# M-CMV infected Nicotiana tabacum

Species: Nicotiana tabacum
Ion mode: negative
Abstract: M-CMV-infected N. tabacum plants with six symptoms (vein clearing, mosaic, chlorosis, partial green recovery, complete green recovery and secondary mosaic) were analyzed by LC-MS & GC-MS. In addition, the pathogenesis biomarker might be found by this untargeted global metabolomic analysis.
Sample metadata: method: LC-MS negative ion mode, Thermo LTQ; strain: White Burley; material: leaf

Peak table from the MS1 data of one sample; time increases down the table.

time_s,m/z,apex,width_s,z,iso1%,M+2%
227,785.2,7.1e2,3,-,-,-
228,293.3,3.1e3,2,-,-,-
228,349.3,3.1e3,2,-,-,-
228,387.2,2.6e3,3,1,35,-
228,576.4,1.7e3,2,1,38,-
228,428.3,1.4e3,4,-,-,-
228,430.5,8.5e2,4,-,-,-
228,289.2,4.7e3,2,-,-,-
228,444.4,4.1e3,2,1,29,-
228,852.5,2.7e3,2,1,48,-
228,415.3,2.0e3,2,1,43,-
228,809.5,1.8e3,3,1,55,-
228,533.3,1.3e3,2,-,-,-
228,280.5,9.2e2,6,-,-,-
228,697.3,9.2e2,4,-,-,-
228,983.3,8.3e2,5,-,-,-
228,696.3,7.9e2,3,-,-,-
228,218.1,7.5e2,6,-,-,-
228,453.3,2.8e3,2,-,-,-
228,327.2,1.4e3,3,-,-,-
228,267.2,1.3e3,5,-,-,-
228,487.4,1.2e3,2,-,-,-
228,720.4,9.8e2,4,-,-,-
228,775.5,9.5e2,3,-,-,-
228,699.5,9.2e2,3,-,-,-
228,388.9,9.0e2,3,-,-,-
228,710.1,9.0e2,4,-,-,-
228,842.5,8.2e2,6,-,-,-
228,314.4,7.6e2,6,-,-,-
229,819.3,4.1e3,2,-,-,-
229,475.4,1.8e3,2,-,-,-
229,443.3,1.7e3,2,-,-,-
229,363.3,1.1e3,3,-,-,-
229,476.5,9.7e2,2,-,-,-
229,841.3,8.2e2,9,-,-,-
229,409.5,8.0e2,6,-,-,-
229,673.4,6.9e2,15,-,-,-
229,456.5,6.7e2,8,-,-,-
229,341.4,5.7e3,2,-,-,-
229,439.1,2.8e3,2,1,23,-
229,441.2,2.2e3,2,1,23,-
229,864.3,1.8e3,3,1,55,-
229,319.4,1.2e3,2,-,-,-
229,140.0,1.1e3,10,-,-,-
229,870.6,7.5e2,5,1,62,-
229,869.5,7.2e2,3,-,-,-
230,401.4,6.1e3,2,-,-,-
230,857.3,3.5e3,2,-,-,-
230,858.3,3.2e3,2,1,25,15
230,329.2,3.0e3,2,-,-,-
230,873.2,1.7e3,3,-,-,-
230,879.0,1.5e3,2,-,-,-
230,339.3,2.8e3,2,1,33,-
230,338.5,9.6e2,3,-,-,-
231,357.2,4.6e3,2,1,20,20
231,793.5,2.2e3,3,1,32,-
231,519.3,1.8e3,4,-,-,-
231,635.5,1.1e3,3,-,-,-
231,326.3,9.0e2,12,-,-,-
231,701.6,8.2e2,3,-,-,-
231,216.2,7.4e2,13,-,-,-
231,451.3,6.8e2,11,-,-,-
232,445.4,2.2e3,3,-,-,-
232,452.8,2.0e3,3,-,-,-
232,391.3,1.9e3,2,-,-,-
232,250.3,1.9e3,3,-,-,-
232,412.1,1.7e3,3,-,-,-
232,527.3,1.5e3,3,-,-,-
232,257.2,1.3e3,3,-,-,-
232,636.5,1.1e3,5,1,53,-
232,405.2,9.7e2,4,-,-,-
232,701.3,8.7e2,3,-,-,-
232,490.5,8.3e2,7,-,-,-
232,632.4,8.1e2,7,-,-,-
232,377.2,8.1e2,6,-,-,-
232,489.3,8.1e2,12,-,-,-
232,423.1,7.5e2,2,-,-,-
232,393.2,7.1e2,5,-,-,-
232,453.3,4.1e3,2,1,23,17
232,301.2,3.1e3,2,-,-,-
232,429.3,2.7e3,2,-,-,-
232,343.3,2.1e3,2,-,-,-
232,412.8,1.4e3,4,-,-,-
232,487.4,1.2e3,3,-,-,-
232,488.5,1.0e3,2,-,-,-
232,465.4,7.3e2,22,-,-,-
233,821.4,4.2e3,3,1,53,-
233,111.1,3.0e3,9,-,-,-
233,285.3,3.0e3,2,1,25,-
233,188.1,2.0e3,15,-,-,-
233,355.1,1.0e3,6,-,-,-
233,491.5,7.9e2,6,-,-,-
233,649.8,7.3e2,4,-,-,-
233,586.9,5.2e3,2,1,37,-
233,250.9,2.3e3,10,-,-,-
233,610.3,7.3e2,3,-,-,-
233,266.1,7.1e2,3,-,-,-
234,449.2,4.3e3,2,1,24,-
234,485.4,4.2e3,2,1,25,-
234,468.4,2.3e3,3,-,-,-
234,609.1,9.0e2,3,-,-,-
234,585.1,8.5e2,3,-,-,-
234,321.2,8.3e2,8,-,-,-
234,334.7,8.2e2,5,-,-,-
234,291.0,1.9e3,4,-,-,-
234,472.4,1.7e3,3,-,-,-
234,312.2,1.4e3,2,-,-,-
234,381.1,8.9e2,4,-,-,-
235,659.3,2.6e3,5,1,40,-
235,315.0,2.6e3,2,-,-,-
235,236.9,1.6e3,21,-,-,-
235,827.3,1.6e3,2,1,42,-
235,356.4,1.1e3,4,-,-,-
235,590.7,8.7e2,3,-,-,-
235,533.3,8.3e2,2,-,-,-
235,849.2,8.3e2,3,-,-,-
235,396.7,6.7e2,5,-,-,-
235,733.2,4.6e3,4,1,34,-
235,245.0,1.6e3,18,-,-,-
235,600.4,1.1e3,3,-,-,-
235,282.4,1.1e3,4,-,-,-
235,377.0,8.4e2,2,-,-,-
236,445.4,4.3e3,2,-,-,-
236,277.1,3.1e3,2,-,-,-
236,278.2,1.1e3,5,-,-,-
236,418.8,1.0e3,9,-,-,-
236,334.4,8.7e2,15,-,-,-
236,671.6,6.7e2,3,-,-,-
236,467.4,1.4e3,7,-,-,-
236,527.4,1.2e3,2,-,-,-
236,272.9,1.2e3,13,-,-,-
236,967.4,1.0e3,3,-,-,-
237,481.3,2.0e3,3,1,28,-
237,470.4,1.4e3,3,1,40,-
237,598.5,1.1e3,3,-,-,-
237,528.5,8.9e2,4,-,-,-
237,419.3,8.3e2,8,-,-,-
237,552.3,7.4e2,4,-,-,-
237,496.2,7.0e2,3,-,-,-
237,424.9,5.5e3,2,1,29,8
237,201.1,3.6e3,2,-,-,-
237,249.1,2.3e3,4,-,-,-
237,400.8,1.2e3,8,-,-,-
237,424.1,1.1e3,3,-,-,-
237,853.3,9.2e2,3,-,-,-
237,838.4,7.9e2,7,-,-,-
237,476.5,7.0e2,12,-,-,-
237,252.2,6.9e2,6,-,-,-
238,365.3,1.0e3,6,-,-,-
238,258.5,9.4e2,9,-,-,-
238,429.3,8.0e2,5,-,-,-
238,825.5,7.6e2,4,-,-,-
238,300.3,4.1e3,2,-,-,-
238,641.5,9.3e2,4,-,-,-
238,548.9,8.4e2,3,-,-,-
238,618.9,7.3e2,3,-,-,-
238,473.4,6.8e2,9,-,-,-
239,837.4,2.1e3,3,-,-,-
239,375.2,1.0e3,5,-,-,-
239,493.4,8.6e2,4,-,-,-
239,389.3,3.5e3,2,-,-,-
239,111.2,3.4e3,3,-,-,-
239,327.2,2.1e3,6,-,-,-
239,287.2,8.1e2,14,-,-,-
239,901.1,7.5e2,2,-,-,-
239,364.4,7.5e2,10,-,-,-
239,536.4,7.3e2,2,-,-,-
239,361.2,6.7e2,8,-,-,-
240,841.3,2.1e3,2,1,53,25
240,395.2,1.9e3,2,-,-,-
240,369.3,1.8e3,3,-,-,-
240,409.2,1.1e3,3,-,-,-
240,863.4,1.1e3,2,-,-,-
240,469.4,1.1e3,3,-,-,-
240,864.4,1.0e3,3,-,-,-
240,328.4,9.9e2,4,-,-,-
240,368.2,6.8e2,6,-,-,-
240,805.4,3.8e3,2,-,-,-
240,849.4,2.8e3,2,1,56,-
240,489.4,1.7e3,2,1,44,-
240,258.9,1.0e3,21,-,-,-
240,356.6,9.1e2,2,-,-,-
240,533.5,8.2e2,7,-,-,-
241,387.2,3.4e3,2,1,37,-
241,265.3,2.7e3,2,1,25,-
241,250.6,2.5e3,2,-,-,-
241,266.4,1.4e3,8,-,-,-
241,718.2,6.9e2,7,-,-,-
241,470.4,2.6e3,2,-,-,-
241,118.1,2.4e3,74,-,-,-
241,889.1,2.0e3,4,1,59,-
241,634.5,1.9e3,4,-,-,-
241,479.2,1.2e3,2,-,-,-
241,333.3,9.8e2,7,-,-,-
241,608.0,7.0e2,4,-,-,-
242,655.3,2.4e3,2,1,44,-
242,337.3,1.6e3,3,-,-,-
242,310.2,1.2e3,3,-,-,-
242,370.3,1.0e3,9,-,-,-
242,577.3,1.0e3,7,-,-,-
